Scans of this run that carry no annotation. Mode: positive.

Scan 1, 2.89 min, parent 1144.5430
79.0390 | 3
87.9081 | 3
127.8575 | 3
164.1341 | 3
220.1743 | 4
296.0974 | 5
323.8651 | 3
347.2050 | 6
359.2040 | 6
369.1881 | 32
370.7819 | 4
484.2170 | 5
501.2552 | 3
523.2626 | 14
573.3404 | 4
865.4633 | 5
1029.5103 | 6
1115.7811 | 4
1144.5437 | 100

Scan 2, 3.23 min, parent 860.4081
86.0965 | 4
104.1167 | 3
148.0602 | 6
174.7971 | 3
181.0975 | 6
183.0752 | 4
199.1074 | 6
209.0923 | 28
227.1033 | 7
229.1549 | 100
247.0838 | 3
264.1338 | 16
282.1458 | 7
292.1303 | 6
310.1402 | 3
360.1942 | 6
457.1916 | 6
465.2541 | 3
483.2103 | 21

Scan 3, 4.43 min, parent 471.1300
84.9117 | 8
98.9756 | 51
116.9860 | 21
124.9913 | 16
134.9967 | 13
143.0018 | 100
161.0123 | 71
166.0179 | 4
185.0123 | 75
203.0231 | 25
219.0349 | 6
233.0501 | 4
237.0441 | 23
245.0483 | 16
263.0603 | 28
281.0692 | 8
351.0761 | 19
425.1273 | 39
443.1395 | 63
457.1125 | 5
461.1487 | 5
471.1329 | 96

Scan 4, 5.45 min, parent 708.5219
81.0699 | 2
95.0855 | 4
97.1013 | 2
109.1009 | 1
124.9375 | 6
167.9798 | 14
176.9917 | 1
185.9901 | 3
287.1951 | 3
327.0780 | 13
341.2687 | 15
383.1418 | 31
401.2079 | 8
423.1876 | 4
439.2035 | 62
466.2365 | 7
466.2881 | 1
495.2664 | 100
551.3287 | 56
567.5136 | 2
607.3920 | 60
663.4543 | 40

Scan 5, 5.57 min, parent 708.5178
95.0855 | 2
109.1013 | 2
123.1172 | 3
124.9379 | 6
167.9799 | 16
185.9909 | 5
287.1970 | 2
327.0774 | 14
341.2692 | 14
369.2999 | 1
383.1414 | 33
383.1893 | 1
401.2064 | 8
423.1880 | 4
439.2036 | 58
466.2335 | 6
495.2663 | 100
551.3286 | 52
553.5107 | 1
567.5164 | 4
607.3922 | 56
663.4548 | 40

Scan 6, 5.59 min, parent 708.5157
81.0701 | 2
95.0858 | 3
109.1012 | 2
123.1174 | 1
124.9377 | 7
167.9797 | 13
185.9905 | 4
287.1951 | 2
327.0774 | 9
341.2687 | 14
383.1414 | 29
401.2076 | 9
423.1907 | 4
439.2036 | 54
466.2321 | 5
495.2663 | 100
551.3289 | 53
553.5095 | 2
567.5132 | 2
607.3917 | 58
663.4552 | 39
665.4117 | 1

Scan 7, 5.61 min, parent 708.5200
83.0856 | 2
95.0857 | 2
124.9377 | 7
167.9796 | 17
176.9926 | 2
185.9914 | 3
287.1982 | 2
327.0780 | 12
341.2687 | 14
383.1408 | 36
401.2074 | 12
423.1915 | 3
434.8191 | 2
439.2036 | 59
466.2323 | 6
495.2660 | 100
551.3290 | 61
553.5056 | 2
567.5153 | 3
607.3918 | 59
607.4871 | 3
663.4553 | 49

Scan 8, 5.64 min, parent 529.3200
173.1311 | 4
197.2386 | 6
274.1047 | 26
333.1425 | 17
334.1263 | 25
334.3042 | 5
358.2352 | 10
386.2313 | 29
418.2570 | 7
419.3272 | 5
445.2682 | 8
446.2541 | 26
485.3358 | 18
529.3176 | 100

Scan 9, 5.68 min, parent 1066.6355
91.9308 | 10
174.1319 | 6
286.1127 | 8
289.1497 | 23
365.2533 | 13
369.1406 | 22
438.7638 | 6
648.3856 | 8
684.4664 | 7
724.4659 | 12
1048.6326 | 11
1066.6368 | 100

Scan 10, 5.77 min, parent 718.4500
77.9936 | 2
80.9433 | 2
91.9307 | 2
156.1154 | 2
195.0032 | 53
196.0067 | 2
242.1543 | 8
243.1374 | 2
260.1655 | 5
270.1495 | 10
288.1599 | 10
293.8997 | 2
306.1708 | 7
316.1552 | 4
334.1652 | 11
352.1774 | 3
486.2838 | 3
524.4766 | 4
598.4068 | 3
602.3657 | 3
658.4272 | 12
718.4512 | 100

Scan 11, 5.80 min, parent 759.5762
186.0455 | 1
423.1989 | 3
506.3856 | 1
535.3267 | 11
647.4521 | 25
759.5763 | 100

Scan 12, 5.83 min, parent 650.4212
99.9317 | 4
116.0221 | 4
154.0870 | 5
182.0812 | 6
200.0921 | 5
205.0857 | 5
223.0965 | 9
284.1488 | 25
303.9612 | 4
304.1516 | 8
396.2726 | 7
456.2980 | 6
568.4195 | 17
590.4041 | 53
630.5066 | 5
650.4174 | 100

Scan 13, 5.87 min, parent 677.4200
79.8997 | 4
320.7038 | 4
393.1512 | 5
422.1214 | 5
505.2787 | 17
538.0338 | 5
617.3994 | 27
661.7441 | 5
677.4247 | 100

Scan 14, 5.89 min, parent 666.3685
87.0781 | 6
149.8060 | 5
223.0525 | 19
335.1746 | 7
337.9172 | 6
509.1827 | 27
559.6663 | 6
621.3152 | 100
629.9947 | 6

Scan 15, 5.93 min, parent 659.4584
139.1227 | 3
158.0896 | 2
223.1444 | 24
241.1534 | 2
246.1478 | 3
247.1531 | 2
269.1496 | 28
292.1559 | 2
293.1596 | 2
333.1438 | 3
335.1980 | 4
335.2689 | 8
353.2080 | 16
375.1908 | 3
381.2738 | 12
417.2732 | 3
443.3270 | 7
465.3352 | 18
487.3121 | 9
577.4576 | 15
599.4407 | 58
659.4572 | 100

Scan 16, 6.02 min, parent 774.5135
214.1593 | 1
226.1241 | 2
242.1545 | 12
243.1383 | 4
244.1695 | 1
260.1652 | 10
261.1493 | 3
270.1491 | 13
288.1596 | 15
298.1425 | 1
306.1700 | 7
316.1543 | 6
334.1650 | 11
352.1778 | 5
430.2217 | 4
486.2815 | 2
542.3460 | 6
602.3642 | 6
654.4696 | 4
662.3914 | 1
714.4932 | 14
774.5137 | 100

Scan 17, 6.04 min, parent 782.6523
153.0551 | 8
163.0757 | 27
181.0498 | 52
181.0871 | 7
207.0647 | 22
209.0811 | 34
235.0609 | 11
248.8419 | 6
253.0713 | 100
271.0814 | 24
359.7454 | 7
383.2094 | 7
406.2791 | 7
434.8967 | 7
536.1564 | 7
674.6859 | 7

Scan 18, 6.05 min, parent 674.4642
93.0219 | 2
171.0658 | 3
208.1333 | 11
220.1334 | 2
237.1097 | 3
250.1450 | 19
293.1731 | 22
294.1345 | 16
312.1438 | 13
335.2203 | 10
358.2115 | 3
361.2362 | 3
398.3026 | 2
421.2566 | 14
674.4611 | 100

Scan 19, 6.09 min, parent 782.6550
109.1008 | 5
153.0553 | 8
163.0755 | 10
181.0494 | 32
207.8591 | 6
209.0817 | 21
218.0079 | 7
253.0705 | 100
271.0817 | 25
741.4993 | 7
746.3176 | 7

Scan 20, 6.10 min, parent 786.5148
95.0687 | 2
227.1431 | 3
254.1539 | 14
255.1382 | 3
256.1705 | 3
272.1638 | 10
273.1492 | 2
282.1477 | 13
300.1591 | 20
301.1419 | 2
318.1707 | 11
328.1552 | 7
346.1656 | 19
364.1767 | 6
442.2221 | 6
554.3467 | 7
614.3694 | 6
666.4728 | 6
674.3863 | 2
726.4927 | 12
763.7985 | 2
786.5138 | 100

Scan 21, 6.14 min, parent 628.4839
92.1097 | 5
112.0797 | 6
133.0645 | 7
161.0600 | 9
179.0698 | 7
194.8866 | 6
207.0656 | 36
218.9709 | 6
225.0762 | 100
276.1610 | 7
281.1382 | 23
298.9004 | 7
304.1526 | 10
322.1660 | 60
337.2021 | 9
338.4115 | 7
349.8457 | 9
364.9649 | 6

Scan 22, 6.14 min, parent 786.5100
103.1156 | 4
116.9165 | 3
139.1144 | 4
144.8840 | 4
282.1454 | 4
300.1595 | 14
346.1646 | 9
726.4899 | 14
786.5120 | 100

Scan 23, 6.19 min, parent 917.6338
81.0221 | 3
113.0929 | 2
215.1087 | 5
241.0863 | 10
243.1028 | 4
259.0971 | 11
261.1122 | 5
287.0913 | 18
305.1015 | 15
312.3407 | 3
315.0861 | 5
321.8068 | 3
333.0978 | 11
351.1088 | 20
608.0020 | 3
730.6016 | 3
745.4825 | 10
857.6082 | 18
904.7086 | 3
917.6350 | 100

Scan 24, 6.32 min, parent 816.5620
132.0143 | 3
197.1877 | 3
270.1491 | 6
272.1649 | 4
288.1610 | 4
293.1723 | 37
298.1430 | 4
316.1545 | 3
338.1568 | 3
344.1489 | 4
362.1586 | 5
381.8361 | 4
644.4116 | 7
756.5374 | 14
816.5624 | 100

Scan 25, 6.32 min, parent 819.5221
91.1209 | 3
96.9433 | 3
201.0929 | 3
202.0184 | 3
213.0914 | 13
231.1015 | 5
241.0870 | 12
259.0962 | 30
277.1068 | 7
287.0917 | 6
304.1986 | 3
305.1014 | 24
323.1126 | 35
638.6025 | 3
647.3757 | 7
674.9380 | 4
697.7709 | 3
751.2050 | 4
759.4995 | 21
819.5222 | 100

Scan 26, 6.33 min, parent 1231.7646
203.1443 | 3
219.1748 | 100
259.1694 | 3
301.1765 | 4
369.2073 | 3
427.2438 | 3
589.3396 | 3
631.3921 | 3
703.4158 | 8
954.5410 | 3
993.6193 | 2
1064.3979 | 2
1089.6136 | 2
1117.6282 | 14
1118.6373 | 14
1119.6266 | 8
1129.6945 | 14
1156.6732 | 10
1157.6921 | 79
1158.7003 | 7
1198.7698 | 15
1231.7620 | 19

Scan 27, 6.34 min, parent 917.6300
205.8888 | 6
241.0867 | 10
245.0805 | 9
259.0963 | 24
269.0822 | 6
287.0908 | 32
305.1017 | 5
332.1873 | 5
333.0946 | 8
351.1063 | 19
653.0837 | 6
656.4323 | 7
917.6304 | 100

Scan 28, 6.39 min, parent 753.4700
101.0711 | 11
116.9772 | 3
121.9097 | 3
198.9745 | 100
216.9849 | 3
330.3779 | 3
336.1461 | 3
573.0392 | 3
753.4671 | 55

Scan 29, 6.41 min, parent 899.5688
78.0486 | 3
85.0287 | 3
106.9102 | 4
127.0389 | 4
367.3638 | 3
415.9371 | 3
438.4547 | 4
550.6828 | 4
561.7346 | 4
645.3462 | 25
657.3452 | 17
873.8712 | 4
890.9775 | 4
899.5695 | 100

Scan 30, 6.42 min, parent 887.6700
127.0386 | 3
166.1104 | 2
283.6972 | 2
362.1099 | 2
400.6870 | 2
404.4810 | 2
463.7622 | 2
645.3395 | 18
663.4045 | 8
713.6888 | 3
747.0193 | 3
775.5322 | 19
887.6796 | 100

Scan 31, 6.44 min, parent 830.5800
86.9408 | 2
129.8623 | 2
150.1634 | 2
242.1549 | 10
260.1650 | 14
270.1499 | 12
288.1598 | 16
306.1712 | 9
316.1551 | 4
334.1646 | 15
352.1773 | 4
374.1598 | 2
486.2843 | 4
504.9600 | 2
546.3041 | 4
575.3569 | 2
598.4132 | 3
631.7523 | 2
658.4341 | 3
770.5533 | 17
830.5774 | 100

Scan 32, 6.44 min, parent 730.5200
111.8776 | 2
157.8540 | 2
171.0658 | 4
201.0607 | 2
217.8248 | 2
230.1186 | 2
266.1410 | 2
294.1331 | 34
306.6781 | 2
312.1440 | 11
331.7522 | 2
391.2827 | 20
417.2961 | 3
441.2735 | 2
459.8229 | 3
477.3193 | 22
554.5300 | 2
600.3123 | 2
618.3971 | 4
730.5236 | 100

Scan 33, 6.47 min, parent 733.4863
161.0965 | 2
187.0757 | 5
189.0909 | 5
195.0033 | 4
205.0872 | 7
207.1022 | 5
215.0710 | 6
219.0652 | 2
233.0813 | 20
233.1025 | 1
235.0977 | 4
237.0764 | 13
251.0916 | 12
261.0757 | 12
279.0865 | 38
297.0965 | 22
353.1586 | 4
449.2156 | 2
561.3419 | 5
621.3601 | 2
673.4665 | 8
733.4876 | 100

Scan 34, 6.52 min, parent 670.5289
94.0327 | 4
135.0810 | 9
161.0599 | 12
163.0753 | 28
181.0500 | 69
181.1133 | 5
207.0654 | 24
209.0809 | 31
225.0760 | 9
235.0610 | 20
253.0706 | 100
309.1326 | 61
327.1449 | 10
383.2072 | 6
619.1329 | 5
626.2316 | 5
661.8735 | 5

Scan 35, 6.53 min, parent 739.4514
124.9374 | 3
125.8304 | 2
176.9923 | 3
188.8306 | 2
198.9745 | 100
216.9852 | 7
246.0447 | 2
262.1401 | 2
308.1500 | 12
423.1845 | 3
523.1600 | 2
631.9189 | 2
739.4501 | 48

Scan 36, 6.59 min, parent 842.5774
180.7938 | 2
227.1436 | 3
254.1546 | 12
255.1399 | 2
272.1655 | 10
273.1479 | 4
282.1498 | 12
300.1585 | 14
318.1721 | 9
328.1542 | 4
346.1651 | 13
364.1783 | 8
426.8656 | 2
498.2854 | 4
610.4082 | 2
634.1682 | 2
670.4321 | 3
686.3214 | 2
730.4581 | 4
782.5549 | 15
801.7148 | 2
842.5786 | 100

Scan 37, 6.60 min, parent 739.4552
124.9371 | 1
176.9922 | 7
198.9746 | 100
216.9852 | 3
244.1323 | 2
287.1959 | 3
308.1478 | 10
323.8318 | 1
423.1875 | 2
575.4294 | 21
739.4654 | 97

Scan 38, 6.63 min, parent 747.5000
105.0698 | 2
130.9767 | 1
133.1011 | 4
159.0805 | 1
161.0965 | 4
177.0914 | 4
187.0759 | 4
189.0915 | 5
195.0033 | 4
205.0863 | 36
215.0719 | 1
223.0972 | 6
233.0812 | 11
251.0917 | 100
269.1032 | 14
381.2270 | 1
463.2301 | 6
469.0887 | 1
575.3527 | 1
687.4809 | 5
747.5027 | 77

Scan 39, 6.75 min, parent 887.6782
78.8829 | 2
85.0285 | 3
118.0580 | 2
127.0387 | 2
206.2339 | 2
221.1874 | 2
264.3309 | 2
271.2884 | 2
391.2842 | 2
402.3445 | 2
405.1356 | 3
533.2721 | 3
551.2829 | 3
606.1550 | 2
645.3336 | 15
661.8384 | 2
663.4076 | 11
758.9306 | 2
775.5356 | 20
887.6807 | 100

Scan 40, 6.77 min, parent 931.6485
139.0045 | 4
213.0912 | 19
216.7625 | 4
231.1019 | 19
241.0866 | 22
249.1101 | 5
259.0967 | 49
261.1121 | 5
277.1063 | 21
287.0926 | 35
305.1022 | 21
323.1128 | 27
475.2280 | 7
657.3093 | 5
871.6182 | 5
931.6482 | 100

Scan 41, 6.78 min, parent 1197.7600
203.1061 | 30
203.1433 | 8
219.1749 | 77
259.1694 | 45
580.0594 | 5
1012.3973 | 5
1197.7625 | 100

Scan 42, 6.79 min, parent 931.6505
86.9890 | 5
185.0959 | 6
213.0910 | 23
215.1059 | 8
231.1016 | 12
241.0858 | 36
259.0963 | 47
277.1071 | 14
287.0917 | 35
295.1168 | 6
305.1030 | 22
323.1134 | 38
487.7469 | 7
871.6300 | 10
931.6495 | 100

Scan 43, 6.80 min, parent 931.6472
76.0105 | 4
86.9112 | 4
91.0864 | 4
147.8247 | 4
175.1271 | 4
184.1036 | 4
213.0916 | 19
215.1064 | 5
231.1018 | 9
241.0858 | 9
259.0966 | 31
277.1064 | 26
287.0915 | 26
305.1016 | 23
323.1122 | 38
613.3237 | 5
694.8097 | 5
931.6511 | 100

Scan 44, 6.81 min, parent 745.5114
95.0858 | 4
176.9922 | 4
195.0033 | 100
235.1340 | 2
442.6590 | 2
551.5034 | 10
633.4000 | 3
745.5182 | 40

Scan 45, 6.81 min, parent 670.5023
271.3208 | 1
316.1160 | 2
334.1271 | 5
351.7356 | 1
396.7986 | 1
428.2438 | 2
446.2518 | 14
507.5437 | 1
558.3784 | 28
670.5031 | 100

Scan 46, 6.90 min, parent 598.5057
109.0649 | 35
181.0497 | 100
199.0603 | 55
415.4597 | 4

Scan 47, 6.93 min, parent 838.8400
83.0480 | 2
90.9767 | 21
129.1700 | 3
158.9644 | 39
220.1714 | 3
226.9521 | 100
227.0133 | 3
362.9269 | 16
430.9155 | 17

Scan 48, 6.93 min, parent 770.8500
76.8824 | 3
90.9766 | 41
158.9644 | 53
163.1782 | 3
226.9519 | 100
362.9266 | 20
430.9142 | 5
606.8237 | 4

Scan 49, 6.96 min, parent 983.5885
317.7762 | 6
371.1572 | 6
414.6833 | 5
645.3458 | 23
673.3743 | 13
883.2937 | 7
915.6039 | 100

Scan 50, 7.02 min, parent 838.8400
90.9768 | 30
142.0189 | 3
150.9977 | 3
158.9644 | 40
226.9519 | 100
234.9305 | 4
362.9272 | 23
430.9147 | 16
499.1228 | 4
564.8776 | 4
767.7177 | 4
834.1409 | 4

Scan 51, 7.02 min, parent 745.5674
81.0702 | 1
95.0854 | 1
96.8978 | 1
112.8539 | 1
195.0033 | 47
338.0980 | 1
346.7899 | 1
402.2873 | 1
409.1853 | 4
521.3107 | 10
551.5052 | 2
573.4944 | 1
633.4330 | 17
652.0383 | 1
745.5611 | 100

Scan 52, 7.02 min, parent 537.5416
254.2470 | 1
281.2951 | 29
282.2791 | 100
299.3053 | 22
310.3097 | 1
537.5466 | 6

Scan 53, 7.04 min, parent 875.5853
91.0465 | 2
140.9590 | 3
185.0970 | 3
198.9745 | 27
199.0762 | 3
213.0914 | 15
231.1028 | 10
241.0872 | 11
243.1015 | 5
259.0959 | 35
277.1066 | 15
287.0920 | 18
305.1021 | 23
323.1132 | 33
334.9023 | 3
401.2286 | 3
655.6305 | 4
703.4330 | 4
739.4552 | 23
757.4440 | 3
815.5641 | 11
875.5881 | 100

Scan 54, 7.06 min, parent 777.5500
221.0816 | 41
249.0760 | 32
260.2160 | 6
267.0869 | 34
285.0974 | 10
391.9977 | 5
777.5478 | 100

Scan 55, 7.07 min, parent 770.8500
90.9769 | 36
91.9259 | 4
116.0807 | 3
129.1279 | 3
158.9642 | 63
187.9924 | 3
193.9050 | 3
200.0251 | 3
226.9521 | 100
362.9266 | 28
430.9133 | 10
479.2603 | 3
623.4561 | 3
742.3881 | 3

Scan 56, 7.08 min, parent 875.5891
154.1560 | 3
185.0968 | 4
198.9749 | 39
213.0914 | 17
215.1070 | 3
231.1021 | 13
241.0871 | 14
259.0974 | 26
277.1079 | 15
287.0910 | 17
305.1021 | 18
323.1125 | 36
437.0504 | 3
739.4509 | 38
815.5657 | 12
819.4065 | 4
842.1298 | 3
875.5848 | 100

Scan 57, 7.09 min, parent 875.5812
198.9746 | 48
213.0916 | 9
231.1032 | 9
233.1166 | 4
241.0859 | 8
259.0956 | 28
277.1070 | 20
287.0915 | 22
295.1184 | 7
299.9606 | 4
305.1024 | 18
323.1142 | 40
379.0759 | 4
472.3279 | 4
703.4388 | 5
733.5874 | 4
739.4501 | 56
815.5549 | 7
875.5846 | 100

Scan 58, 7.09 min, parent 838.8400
75.0977 | 2
90.9768 | 23
158.9645 | 48
226.9521 | 100
362.9267 | 24
430.9157 | 18
764.4531 | 3
798.5068 | 3

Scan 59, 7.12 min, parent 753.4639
118.0168 | 2
176.9924 | 5
198.9746 | 100
216.9858 | 11
236.0967 | 3
264.8266 | 3
370.0837 | 3
423.1875 | 4
473.8509 | 3
489.6891 | 3
499.1346 | 3
718.7728 | 3
753.4628 | 53

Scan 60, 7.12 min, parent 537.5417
81.0700 | 1
95.0857 | 2
281.2950 | 29
282.2789 | 100
299.3053 | 20
310.3096 | 1
537.5485 | 5

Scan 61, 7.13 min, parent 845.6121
143.0862 | 2
161.0962 | 6
187.0762 | 3
189.0912 | 13
205.0867 | 5
207.1018 | 17
215.0707 | 2
217.0863 | 7
233.0809 | 8
235.0970 | 13
251.0914 | 4
261.0764 | 5
279.0862 | 18
297.0959 | 17
305.1735 | 2
317.1713 | 1
449.2162 | 5
561.3400 | 7
673.4645 | 10
733.4835 | 6
785.5866 | 14
845.6121 | 100

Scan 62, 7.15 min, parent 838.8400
90.9767 | 24
158.9644 | 43
226.9521 | 100
228.9413 | 2
244.3024 | 2
294.9377 | 3
362.9262 | 22
430.9121 | 13
498.9041 | 2

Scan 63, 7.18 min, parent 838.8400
82.0716 | 2
90.9768 | 24
158.9643 | 38
226.9520 | 100
257.9437 | 2
294.9384 | 3
362.9276 | 23
430.9145 | 15
470.9062 | 2
659.4690 | 2

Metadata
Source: Bacillus subtilis
Mass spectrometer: Q Exactive
Medium: LB
Material: whole cells
Study: Bacilus subtilis fungus interaction II
Tags: B. subtilis, non-targted metabolomics, Microbe-Microbe interaction, Chemical Ecology
